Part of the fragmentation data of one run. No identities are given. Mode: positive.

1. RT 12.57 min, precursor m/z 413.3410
peaks = [(397.310, 27), (396.323, 22), (395.325, 100), (377.311, 25), (205.154, 23), (203.174, 31), (191.174, 28), (189.161, 79), (187.144, 33), (183.134, 26), (177.162, 26), (175.145, 19), (163.145, 16), (161.131, 20), (149.129, 26), (147.114, 32), (145.097, 16), (135.115, 21), (133.100, 21), (125.094, 21), (115.074, 35), (109.099, 18)]

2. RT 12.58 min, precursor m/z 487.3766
peaks = [(471.336, 94), (470.363, 31), (470.347, 37), (470.336, 31), (469.359, 100), (453.327, 56), (452.320, 17), (451.348, 22), (441.362, 39), (437.334, 22), (251.122, 25), (235.169, 17), (231.171, 18), (221.149, 15), (217.193, 19), (205.192, 35), (203.177, 15), (191.176, 25), (189.157, 14), (163.145, 18), (139.074, 15), (123.115, 16)]

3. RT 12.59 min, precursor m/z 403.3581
peaks = [(403.352, 100), (386.342, 7), (385.341, 32), (275.232, 3), (221.185, 3), (219.207, 4), (211.165, 3), (206.194, 4), (205.192, 26), (193.156, 4), (191.176, 3), (185.150, 4), (181.155, 6), (179.139, 3), (177.161, 3), (163.145, 5), (149.129, 4), (135.114, 2), (123.114, 3), (111.078, 5), (109.099, 6), (95.084, 7)]

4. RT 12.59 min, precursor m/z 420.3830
peaks = [(404.354, 20), (403.351, 100), (386.343, 4), (385.340, 17), (221.185, 1), (219.207, 2), (211.165, 1), (206.195, 2), (205.191, 13), (199.165, 1), (193.155, 2), (191.177, 1), (185.150, 2), (181.155, 3), (177.160, 1), (163.145, 2), (149.130, 1), (135.114, 1), (123.115, 1), (111.078, 3), (109.099, 3), (95.084, 3)]

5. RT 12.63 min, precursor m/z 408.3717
peaks = [(391.350, 72), (373.342, 46), (229.192, 25), (217.194, 41), (213.180, 26), (205.190, 26), (203.175, 56), (201.161, 23), (195.171, 37), (191.177, 29), (189.161, 39), (187.147, 26), (177.161, 69), (175.145, 39), (163.142, 28), (161.128, 40), (151.146, 32), (149.130, 37), (135.115, 44), (110.102, 35), (109.099, 100), (95.084, 39)]

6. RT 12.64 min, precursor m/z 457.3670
peaks = [(457.360, 74), (441.356, 38), (441.333, 39), (440.353, 34), (439.350, 100), (423.351, 40), (423.319, 37), (422.341, 13), (421.339, 27), (217.192, 22), (205.192, 20), (203.176, 24), (201.158, 14), (191.176, 28), (189.160, 27), (177.161, 18), (163.144, 11), (161.131, 15), (149.130, 13), (121.099, 11), (109.099, 21), (95.083, 15)]

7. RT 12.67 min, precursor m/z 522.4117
peaks = [(522.410, 23), (487.372, 52), (470.357, 27), (469.363, 100), (453.365, 61), (451.350, 34), (441.366, 50), (247.166, 21), (235.166, 37), (233.150, 33), (221.147, 24), (215.136, 24), (207.208, 25), (205.191, 55), (191.175, 23), (177.160, 36), (175.144, 21), (137.128, 26), (135.112, 22), (121.096, 21), (109.099, 28), (95.085, 41)]

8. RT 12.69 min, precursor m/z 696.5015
peaks = [(458.362, 22), (457.360, 39), (443.380, 63), (442.369, 32), (441.360, 100), (439.352, 21), (425.370, 63), (423.359, 20), (407.361, 50), (335.253, 32), (269.168, 20), (259.197, 21), (217.190, 24), (149.130, 27), (147.113, 34), (145.098, 25), (133.096, 30), (121.097, 21), (119.083, 20), (109.098, 44), (105.067, 27), (95.086, 22)]

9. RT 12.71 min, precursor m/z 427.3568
peaks = [(411.321, 21), (410.340, 25), (409.339, 100), (408.362, 22), (369.306, 20), (219.204, 15), (218.196, 17), (217.190, 22), (205.191, 32), (203.175, 23), (197.114, 20), (191.175, 31), (189.161, 36), (177.160, 41), (169.082, 15), (163.146, 21), (161.129, 20), (137.129, 26), (135.114, 22), (123.115, 21), (121.099, 18), (109.098, 28)]

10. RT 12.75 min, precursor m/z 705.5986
peaks = [(459.374, 10), (458.364, 4), (457.360, 10), (442.369, 28), (441.365, 100), (426.373, 14), (425.370, 54), (407.360, 5), (259.202, 8), (247.201, 20), (241.190, 5), (229.191, 10), (217.191, 4), (207.171, 4), (191.177, 6), (189.160, 4), (161.129, 4), (149.130, 4), (123.114, 6), (121.098, 4), (109.100, 7), (95.084, 6)]

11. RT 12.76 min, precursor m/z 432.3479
peaks = [(416.349, 8), (416.315, 16), (415.314, 100), (414.337, 13), (401.302, 4), (397.339, 11), (397.300, 10), (379.323, 4), (326.304, 5), (205.192, 14), (203.176, 5), (191.180, 4), (189.160, 4), (177.160, 4), (175.146, 5), (151.146, 8), (149.129, 5), (147.115, 5), (137.131, 5), (109.100, 4), (95.084, 8), (85.064, 11)]

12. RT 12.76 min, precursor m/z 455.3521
peaks = [(439.347, 26), (438.337, 36), (437.333, 100), (421.338, 22), (420.323, 9), (419.321, 29), (273.253, 10), (233.149, 9), (229.153, 11), (219.170, 8), (217.190, 9), (217.155, 29), (205.190, 15), (203.176, 15), (203.139, 9), (191.174, 11), (189.161, 31), (177.159, 8), (149.130, 14), (121.099, 26), (109.099, 33), (95.083, 9)]

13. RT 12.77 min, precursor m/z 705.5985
peaks = [(459.373, 5), (458.363, 3), (457.360, 7), (443.368, 3), (442.368, 30), (441.366, 100), (426.373, 16), (425.371, 60), (407.358, 5), (273.217, 4), (259.200, 11), (247.201, 19), (245.185, 3), (241.190, 6), (229.190, 10), (227.175, 3), (215.176, 4), (175.144, 3), (137.129, 4), (123.114, 5), (109.099, 5), (95.084, 5)]

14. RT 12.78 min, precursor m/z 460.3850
peaks = [(444.381, 15), (444.344, 17), (443.375, 100), (443.347, 96), (442.366, 27), (441.364, 20), (426.367, 14), (425.368, 64), (425.337, 62), (424.359, 19), (407.359, 33), (407.323, 15), (385.302, 14), (383.325, 13), (217.191, 34), (205.191, 25), (203.175, 15), (191.175, 25), (177.161, 16), (163.145, 18), (149.129, 13), (109.099, 18)]

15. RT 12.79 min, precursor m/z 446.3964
peaks = [(429.326, 8), (428.351, 4), (427.347, 4), (412.358, 24), (411.355, 100), (221.187, 13), (219.169, 5), (217.191, 9), (207.171, 8), (205.192, 9), (203.176, 14), (192.179, 4), (191.176, 52), (189.159, 7), (177.160, 4), (163.145, 5), (161.129, 4), (149.130, 6), (147.114, 4), (123.116, 4), (109.098, 4), (95.084, 6)]

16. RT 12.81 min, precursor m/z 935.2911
peaks = [(443.372, 5), (442.369, 35), (441.366, 100), (427.377, 2), (426.374, 19), (425.370, 49), (423.355, 2), (407.359, 2), (369.310, 2), (273.217, 2), (259.201, 6), (248.204, 3), (247.201, 14), (245.186, 2), (241.192, 3), (229.191, 5), (227.176, 2), (215.175, 2), (137.130, 2), (123.114, 2), (109.099, 3), (95.084, 2)]

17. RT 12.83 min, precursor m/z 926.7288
peaks = [(473.375, 8), (472.369, 48), (456.346, 19), (455.414, 4), (455.344, 100), (443.366, 5), (442.366, 12), (441.365, 28), (438.339, 6), (437.334, 44), (425.368, 13), (424.350, 4), (423.349, 10), (419.324, 15), (341.277, 4), (233.189, 7), (229.154, 9), (205.192, 6), (203.174, 4), (203.138, 4), (191.179, 4), (189.158, 15)]

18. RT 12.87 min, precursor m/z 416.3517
peaks = [(416.347, 5), (400.322, 17), (399.318, 100), (381.309, 10), (223.166, 6), (218.196, 5), (217.191, 24), (209.150, 21), (205.190, 6), (203.176, 17), (195.135, 24), (191.176, 36), (191.140, 8), (189.160, 6), (181.118, 9), (163.144, 5), (161.132, 6), (149.130, 13), (147.114, 7), (135.114, 8), (109.099, 8), (95.083, 7)]

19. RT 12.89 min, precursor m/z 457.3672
peaks = [(441.364, 36), (441.335, 32), (440.354, 44), (439.349, 100), (423.353, 47), (422.342, 17), (421.337, 26), (217.191, 21), (205.191, 18), (205.155, 13), (203.175, 20), (201.160, 12), (191.176, 20), (189.161, 20), (177.161, 12), (175.143, 11), (163.146, 11), (149.129, 12), (147.114, 10), (121.099, 12), (109.099, 20), (95.084, 12)]

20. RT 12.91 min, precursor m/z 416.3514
peaks = [(400.322, 23), (399.319, 100), (381.308, 6), (231.205, 4), (223.165, 7), (217.191, 28), (209.150, 23), (205.191, 4), (203.176, 21), (195.135, 30), (191.176, 42), (191.140, 6), (189.161, 6), (181.119, 12), (163.145, 5), (161.129, 5), (149.130, 18), (147.114, 9), (135.114, 7), (121.099, 5), (109.099, 5), (95.084, 4)]

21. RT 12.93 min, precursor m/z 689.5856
peaks = [(476.401, 9), (459.377, 15), (444.375, 17), (442.368, 16), (441.366, 57), (428.352, 27), (427.349, 100), (425.366, 8), (423.354, 12), (410.343, 10), (409.341, 40), (259.201, 8), (217.193, 17), (203.177, 12), (191.175, 12), (177.161, 10), (175.144, 10), (163.147, 12), (149.130, 9), (121.099, 8), (109.099, 11), (95.083, 9)]

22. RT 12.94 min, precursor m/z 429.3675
peaks = [(413.333, 46), (412.326, 24), (411.352, 100), (411.321, 84), (410.343, 44), (397.303, 35), (395.324, 42), (393.345, 26), (393.313, 26), (217.188, 37), (207.170, 21), (205.192, 42), (203.177, 39), (191.176, 46), (189.162, 28), (177.158, 34), (163.144, 30), (149.130, 29), (123.115, 24), (121.098, 22), (109.099, 40), (95.083, 24)]

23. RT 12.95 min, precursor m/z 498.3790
peaks = [(482.354, 6), (481.343, 35), (463.365, 7), (463.335, 8), (439.348, 4), (352.320, 15), (351.320, 100), (334.316, 4), (333.309, 31), (323.325, 9), (315.299, 5), (305.312, 6), (277.280, 6), (193.190, 5), (179.174, 4), (137.130, 4), (131.032, 17), (125.130, 4), (123.115, 5), (113.021, 6), (111.113, 4), (109.100, 3)]

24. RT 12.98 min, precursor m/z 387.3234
peaks = [(387.318, 100), (369.307, 13), (277.215, 9), (223.164, 5), (219.208, 9), (209.148, 8), (206.194, 7), (205.191, 53), (195.134, 16), (191.176, 9), (183.135, 9), (181.120, 8), (177.160, 9), (169.118, 7), (163.145, 5), (149.131, 10), (135.116, 7), (123.114, 13), (121.100, 6), (111.115, 6), (109.099, 17), (95.085, 19)]

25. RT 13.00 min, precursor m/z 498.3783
peaks = [(482.345, 5), (481.343, 26), (352.323, 15), (351.320, 100), (334.310, 4), (333.309, 31), (323.324, 7), (315.298, 3), (305.315, 6), (277.282, 5), (239.196, 3), (211.164, 3), (165.161, 4), (151.144, 4), (137.129, 3), (131.031, 15), (127.072, 3), (125.130, 4), (123.114, 4), (113.022, 5), (111.116, 4), (109.099, 3)]

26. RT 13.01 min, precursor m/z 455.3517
peaks = [(439.346, 28), (438.335, 32), (437.333, 100), (421.340, 25), (419.321, 13), (395.323, 14), (277.175, 9), (217.192, 17), (205.192, 23), (203.176, 18), (203.139, 11), (201.158, 9), (191.176, 23), (189.159, 13), (177.161, 11), (163.145, 10), (149.129, 9), (135.114, 11), (123.115, 9), (121.099, 13), (109.099, 22), (95.083, 15)]

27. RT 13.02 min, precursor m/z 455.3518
peaks = [(455.345, 100), (439.349, 10), (438.337, 14), (437.335, 46), (421.334, 9), (419.320, 7), (395.323, 5), (233.148, 4), (217.191, 8), (205.191, 15), (203.176, 8), (191.176, 10), (191.139, 4), (189.160, 5), (163.145, 5), (149.128, 5), (147.115, 4), (137.128, 4), (135.114, 4), (123.114, 4), (109.100, 7), (95.084, 8)]

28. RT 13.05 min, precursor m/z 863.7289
peaks = [(442.368, 17), (441.365, 100), (424.356, 16), (423.354, 93), (405.345, 8), (341.287, 3), (251.193, 5), (245.222, 3), (245.183, 4), (237.179, 3), (235.165, 6), (233.184, 3), (217.192, 5), (205.191, 3), (203.175, 6), (191.175, 15), (181.118, 3), (147.116, 3), (147.042, 3), (123.112, 3), (109.099, 9), (95.083, 4)]

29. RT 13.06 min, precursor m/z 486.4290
peaks = [(486.422, 52), (469.349, 14), (469.327, 16), (451.319, 8), (410.377, 25), (409.375, 100), (259.237, 7), (257.222, 7), (245.224, 7), (220.209, 6), (219.207, 51), (217.192, 5), (205.192, 17), (203.176, 18), (191.176, 28), (189.160, 7), (177.161, 7), (163.144, 16), (149.131, 14), (123.114, 9), (109.100, 20), (95.085, 15)]

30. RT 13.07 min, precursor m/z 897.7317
peaks = [(458.360, 6), (457.360, 24), (456.347, 6), (442.368, 26), (441.365, 100), (440.351, 6), (439.347, 31), (423.354, 41), (405.343, 4), (251.195, 11), (245.186, 7), (237.179, 6), (217.192, 9), (205.190, 4), (203.175, 11), (191.176, 35), (189.160, 5), (181.119, 6), (167.104, 4), (137.129, 5), (109.099, 9), (95.085, 5)]

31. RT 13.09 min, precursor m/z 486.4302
peaks = [(486.423, 63), (469.350, 6), (469.333, 6), (410.379, 21), (409.376, 100), (259.238, 6), (257.220, 5), (247.237, 7), (245.220, 8), (220.210, 5), (219.207, 47), (217.192, 5), (205.191, 13), (203.176, 18), (191.176, 21), (189.161, 7), (177.160, 6), (163.144, 14), (149.129, 11), (123.114, 6), (109.099, 11), (95.083, 6)]

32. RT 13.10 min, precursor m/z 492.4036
peaks = [(475.364, 100), (457.357, 62), (456.346, 37), (441.366, 30), (399.317, 40), (205.189, 59), (203.175, 42), (191.176, 52), (189.162, 40), (181.119, 35), (177.159, 60), (175.144, 33), (163.145, 51), (149.129, 85), (137.130, 44), (135.115, 28), (123.113, 28), (121.100, 33), (111.114, 37), (109.099, 59), (107.082, 25), (95.083, 70)]

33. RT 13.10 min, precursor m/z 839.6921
peaks = [(442.369, 20), (441.365, 100), (400.320, 20), (399.318, 98), (251.195, 10), (237.181, 7), (223.168, 4), (217.192, 15), (209.151, 8), (205.191, 6), (203.175, 16), (195.134, 13), (192.180, 6), (191.176, 48), (189.161, 4), (181.118, 6), (167.103, 6), (153.089, 3), (149.129, 7), (123.114, 4), (109.100, 5), (95.083, 4)]

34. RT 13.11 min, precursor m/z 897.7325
peaks = [(458.365, 5), (457.358, 29), (456.346, 5), (442.370, 21), (441.365, 100), (440.353, 5), (439.347, 29), (423.351, 7), (251.197, 12), (237.182, 6), (233.185, 4), (217.190, 11), (205.189, 5), (203.175, 14), (195.133, 6), (191.175, 33), (189.160, 7), (181.119, 7), (167.103, 6), (149.131, 5), (123.113, 5), (109.098, 6)]

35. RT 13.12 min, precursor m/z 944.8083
peaks = [(487.427, 21), (486.423, 100), (427.384, 3), (410.380, 14), (409.376, 74), (259.235, 3), (257.224, 2), (247.239, 4), (245.222, 4), (231.204, 2), (219.206, 29), (217.190, 3), (205.194, 6), (203.175, 8), (191.176, 11), (189.159, 3), (177.162, 2), (163.147, 5), (149.130, 5), (123.114, 3), (109.098, 7), (95.085, 5)]

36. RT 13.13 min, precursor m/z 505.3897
peaks = [(473.355, 80), (470.364, 39), (469.362, 33), (406.336, 18), (405.326, 100), (401.291, 22), (371.326, 29), (219.208, 26), (205.191, 99), (191.178, 24), (189.158, 18), (187.129, 18), (181.117, 18), (177.160, 22), (163.145, 22), (141.088, 19), (137.130, 24), (123.114, 33), (115.072, 44), (109.098, 31), (95.083, 32), (81.069, 18)]

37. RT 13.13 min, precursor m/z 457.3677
peaks = [(441.364, 22), (439.350, 22), (400.322, 22), (399.319, 100), (235.165, 21), (221.150, 10), (219.206, 13), (217.191, 17), (207.133, 11), (205.192, 51), (203.176, 11), (193.119, 14), (191.176, 29), (181.119, 67), (179.103, 31), (177.160, 14), (163.145, 12), (137.130, 11), (123.115, 12), (121.099, 13), (109.099, 20), (95.084, 18)]

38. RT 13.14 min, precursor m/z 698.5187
peaks = [(614.481, 22), (613.476, 78), (529.384, 100), (351.246, 56), (335.254, 96), (277.209, 26), (269.167, 87), (261.216, 49), (229.139, 24), (195.134, 30), (177.124, 28), (163.146, 22), (161.130, 27), (159.112, 21), (149.129, 59), (147.114, 39), (135.114, 41), (133.096, 23), (109.099, 24), (107.084, 29), (105.068, 23), (95.083, 40)]

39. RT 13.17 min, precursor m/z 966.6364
peaks = [(592.495, 15), (591.491, 57), (507.395, 51), (458.387, 15), (457.357, 19), (441.365, 89), (399.320, 52), (351.250, 15), (335.253, 48), (313.268, 100), (269.170, 29), (261.217, 48), (235.163, 22), (219.205, 14), (205.191, 55), (195.134, 17), (191.176, 21), (181.119, 51), (179.103, 20), (163.143, 19), (109.099, 17), (95.083, 17)]

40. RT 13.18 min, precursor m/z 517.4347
peaks = [(517.438, 28), (501.395, 100), (501.357, 58), (500.342, 40), (499.366, 32), (483.379, 55), (483.340, 58), (482.344, 26), (481.365, 29), (467.340, 30), (455.340, 38), (442.329, 28), (441.329, 61), (439.348, 26), (425.292, 34), (423.338, 27), (233.152, 24), (205.192, 47), (191.172, 63), (189.155, 24), (121.102, 27), (109.099, 30)]

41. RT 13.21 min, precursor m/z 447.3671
peaks = [(431.338, 29), (430.333, 83), (429.330, 100), (428.351, 15), (413.334, 19), (412.324, 25), (411.350, 25), (411.316, 33), (398.305, 51), (397.303, 76), (221.152, 13), (217.191, 12), (205.191, 11), (203.176, 16), (199.130, 13), (191.175, 23), (190.163, 12), (189.160, 42), (161.128, 11), (151.072, 31), (147.115, 15), (109.100, 15)]

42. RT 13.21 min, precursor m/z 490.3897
peaks = [(474.357, 7), (473.355, 42), (456.347, 25), (455.345, 100), (440.352, 12), (439.350, 69), (437.335, 13), (275.231, 10), (247.164, 11), (219.207, 14), (205.191, 54), (191.176, 13), (181.118, 7), (179.177, 8), (163.145, 8), (149.129, 10), (137.129, 7), (125.094, 50), (125.057, 13), (123.115, 15), (109.098, 12), (95.083, 8)]

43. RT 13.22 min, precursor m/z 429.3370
peaks = [(413.328, 28), (412.317, 10), (411.358, 27), (411.317, 62), (398.307, 25), (397.302, 100), (395.326, 17), (221.149, 18), (205.192, 10), (203.176, 17), (199.129, 22), (191.175, 48), (189.161, 67), (149.130, 15), (147.114, 34), (137.130, 11), (133.100, 14), (125.092, 11), (123.116, 10), (121.099, 11), (109.099, 15), (107.085, 14)]

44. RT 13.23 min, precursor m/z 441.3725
peaks = [(425.334, 13), (424.355, 13), (423.354, 59), (251.196, 39), (237.181, 18), (233.185, 13), (217.191, 49), (205.191, 28), (203.176, 34), (195.134, 23), (192.180, 12), (191.176, 100), (189.160, 12), (181.120, 22), (167.104, 29), (149.130, 20), (147.115, 13), (137.129, 13), (123.114, 20), (121.099, 17), (109.099, 38), (95.083, 19)]

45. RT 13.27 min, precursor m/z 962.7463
peaks = [(491.383, 16), (490.378, 67), (474.357, 15), (473.355, 77), (472.370, 10), (456.347, 21), (455.344, 100), (439.350, 21), (437.335, 7), (293.242, 9), (275.231, 15), (231.205, 6), (231.136, 4), (219.208, 4), (205.190, 29), (181.119, 9), (177.160, 6), (163.147, 5), (137.130, 5), (125.094, 56), (125.058, 16), (123.112, 7)]

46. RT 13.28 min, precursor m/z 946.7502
peaks = [(491.384, 13), (490.379, 49), (475.332, 11), (474.373, 19), (473.357, 50), (472.364, 10), (458.365, 18), (457.361, 100), (456.349, 12), (455.346, 64), (440.351, 10), (439.348, 50), (437.330, 6), (275.230, 10), (217.191, 6), (205.192, 23), (191.176, 7), (153.014, 7), (125.093, 31), (125.058, 11), (109.099, 8), (95.085, 6)]

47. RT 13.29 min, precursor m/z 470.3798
peaks = [(453.329, 11), (452.347, 6), (451.346, 3), (437.335, 4), (435.324, 4), (330.244, 3), (329.240, 5), (324.328, 15), (323.325, 100), (305.316, 3), (191.140, 7), (179.067, 8), (165.160, 3), (161.057, 4), (137.131, 3), (135.114, 3), (133.098, 3), (131.031, 6), (123.114, 5), (109.099, 4), (97.100, 3), (95.085, 3)]

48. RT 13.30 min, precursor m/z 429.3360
peaks = [(413.335, 42), (412.326, 23), (411.320, 74), (398.308, 24), (397.301, 100), (393.347, 39), (217.191, 22), (205.191, 19), (203.175, 37), (201.158, 18), (199.130, 20), (191.176, 67), (189.159, 77), (177.159, 22), (163.143, 38), (149.131, 18), (147.114, 27), (135.113, 20), (133.100, 18), (123.113, 17), (109.098, 20), (95.084, 20)]

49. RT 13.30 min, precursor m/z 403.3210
peaks = [(387.313, 19), (386.306, 63), (385.303, 100), (384.327, 7), (368.331, 12), (367.329, 12), (325.309, 15), (219.207, 6), (213.181, 6), (206.196, 7), (205.190, 21), (203.176, 9), (191.178, 11), (177.161, 7), (163.145, 8), (161.130, 6), (149.128, 9), (123.116, 6), (111.077, 6), (109.099, 15), (95.084, 9), (85.063, 37)]

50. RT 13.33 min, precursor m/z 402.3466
peaks = [(386.305, 18), (385.303, 100), (384.328, 18), (383.323, 22), (367.329, 13), (325.303, 15), (217.191, 8), (205.191, 17), (204.178, 5), (203.174, 18), (199.165, 4), (191.174, 8), (185.150, 5), (179.139, 4), (177.160, 5), (163.146, 5), (149.129, 5), (137.130, 5), (135.113, 5), (109.099, 6), (95.085, 4), (85.063, 5)]

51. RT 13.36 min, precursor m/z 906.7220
peaks = [(491.383, 15), (490.379, 65), (474.353, 5), (473.351, 32), (456.346, 6), (455.344, 31), (440.350, 5), (439.346, 20), (435.359, 19), (434.354, 100), (418.334, 11), (417.327, 42), (275.231, 11), (219.210, 5), (205.192, 19), (137.130, 5), (125.094, 11), (125.057, 10), (123.112, 5), (109.098, 5), (95.083, 6), (85.062, 6)]

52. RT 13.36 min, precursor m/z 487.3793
peaks = [(471.338, 100), (470.357, 36), (470.324, 24), (469.359, 63), (455.342, 34), (453.349, 95), (452.351, 19), (451.354, 38), (437.331, 24), (411.319, 18), (330.243, 19), (329.238, 31), (313.269, 28), (215.123, 30), (205.194, 37), (203.175, 24), (191.176, 24), (149.128, 25), (133.099, 18), (123.113, 19), (109.100, 20), (95.083, 19)]

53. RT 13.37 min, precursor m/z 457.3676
peaks = [(441.363, 76), (440.353, 35), (439.349, 100), (423.354, 79), (397.341, 30), (217.191, 32), (205.192, 36), (203.175, 36), (201.160, 33), (191.175, 47), (189.160, 53), (187.145, 25), (177.160, 18), (175.146, 22), (163.145, 22), (161.129, 26), (149.130, 20), (147.114, 25), (135.114, 19), (121.098, 20), (109.098, 30), (95.084, 24)]

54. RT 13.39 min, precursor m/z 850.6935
peaks = [(435.359, 18), (434.356, 100), (418.331, 8), (417.329, 46), (111.078, 1), (85.063, 5)]

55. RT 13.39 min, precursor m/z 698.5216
peaks = [(614.475, 27), (613.472, 100), (611.459, 29), (489.346, 31), (349.231, 31), (337.266, 59), (335.252, 53), (333.243, 29), (311.288, 30), (269.167, 26), (263.230, 25), (261.216, 42), (229.139, 64), (161.129, 28), (159.112, 24), (155.104, 36), (149.130, 30), (147.112, 41), (133.096, 42), (121.101, 28), (109.099, 72), (95.085, 42)]

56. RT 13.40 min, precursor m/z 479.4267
peaks = [(463.373, 34), (462.395, 86), (461.388, 100), (443.377, 20), (439.310, 13), (408.348, 23), (407.343, 29), (390.339, 68), (389.332, 94), (372.328, 33), (371.324, 49), (347.322, 14), (205.192, 25), (197.149, 15), (191.175, 16), (177.161, 20), (167.139, 17), (151.145, 18), (137.129, 16), (111.114, 12), (109.099, 13), (95.084, 19)]

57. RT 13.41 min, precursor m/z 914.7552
peaks = [(474.383, 7), (458.367, 33), (457.358, 100), (442.365, 25), (441.365, 90), (440.355, 17), (439.349, 40), (424.355, 12), (423.353, 71), (217.191, 11), (205.189, 8), (203.176, 14), (201.161, 12), (191.177, 23), (189.158, 11), (187.144, 7), (175.144, 9), (161.130, 12), (149.129, 8), (135.114, 8), (109.099, 13), (95.085, 9)]

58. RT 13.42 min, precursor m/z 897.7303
peaks = [(481.353, 6), (457.360, 18), (442.369, 22), (441.365, 100), (440.346, 7), (440.314, 8), (439.347, 20), (439.309, 28), (423.355, 21), (313.284, 5), (299.267, 6), (249.182, 4), (245.222, 4), (231.205, 5), (223.165, 7), (217.189, 10), (205.192, 20), (203.175, 9), (191.177, 11), (123.113, 4), (109.100, 9), (95.084, 6)]

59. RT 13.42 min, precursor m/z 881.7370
peaks = [(442.368, 21), (441.364, 100), (439.312, 6), (434.358, 8), (425.366, 6), (423.352, 12), (417.328, 5), (299.267, 6), (249.180, 5), (245.221, 5), (237.178, 5), (231.205, 5), (223.164, 10), (217.190, 12), (205.192, 24), (203.176, 11), (195.132, 6), (191.174, 12), (177.162, 5), (167.104, 5), (109.100, 12), (95.083, 6)]

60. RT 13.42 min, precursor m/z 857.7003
peaks = [(442.368, 21), (441.365, 100), (440.311, 9), (439.312, 10), (417.328, 43), (371.287, 4), (313.280, 4), (299.265, 7), (249.180, 6), (245.223, 6), (237.177, 6), (231.207, 5), (223.165, 10), (217.191, 7), (205.192, 23), (203.179, 8), (191.176, 10), (167.103, 5), (123.115, 4), (109.101, 7), (95.085, 5), (85.064, 5)]

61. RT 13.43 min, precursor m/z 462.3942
peaks = [(446.364, 6), (445.362, 33), (444.378, 11), (444.348, 13), (443.373, 6), (428.352, 21), (427.350, 100), (426.364, 9), (426.345, 9), (409.338, 5), (408.358, 5), (399.355, 8), (389.331, 6), (371.321, 8), (219.205, 5), (205.190, 12), (191.175, 8), (189.161, 5), (177.159, 7), (149.129, 5), (123.113, 5), (95.083, 7)]

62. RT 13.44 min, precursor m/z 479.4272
peaks = [(463.373, 24), (462.390, 59), (461.385, 100), (444.379, 13), (443.373, 48), (439.310, 27), (408.347, 13), (407.348, 18), (390.336, 45), (389.334, 63), (384.325, 14), (383.327, 16), (372.327, 19), (371.325, 33), (206.193, 14), (205.191, 24), (197.150, 14), (191.177, 15), (177.160, 14), (137.130, 14), (109.099, 14), (95.084, 15)]

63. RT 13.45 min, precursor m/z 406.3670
peaks = [(389.334, 51), (372.327, 18), (371.323, 73), (353.312, 12), (205.192, 16), (193.192, 27), (193.155, 100), (191.176, 21), (179.175, 19), (179.141, 20), (177.162, 32), (175.144, 43), (165.124, 10), (163.146, 12), (161.130, 15), (151.145, 19), (149.130, 32), (147.112, 11), (137.129, 21), (135.116, 21), (123.114, 12), (109.097, 15)]

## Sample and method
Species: Euphorbia platyclada
Mass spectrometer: Maxis II q-TOF
Preparation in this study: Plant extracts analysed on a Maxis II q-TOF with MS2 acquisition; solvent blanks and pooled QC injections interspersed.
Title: Various plant parts
Keywords: Euphorbia, LC-MS
MassIVE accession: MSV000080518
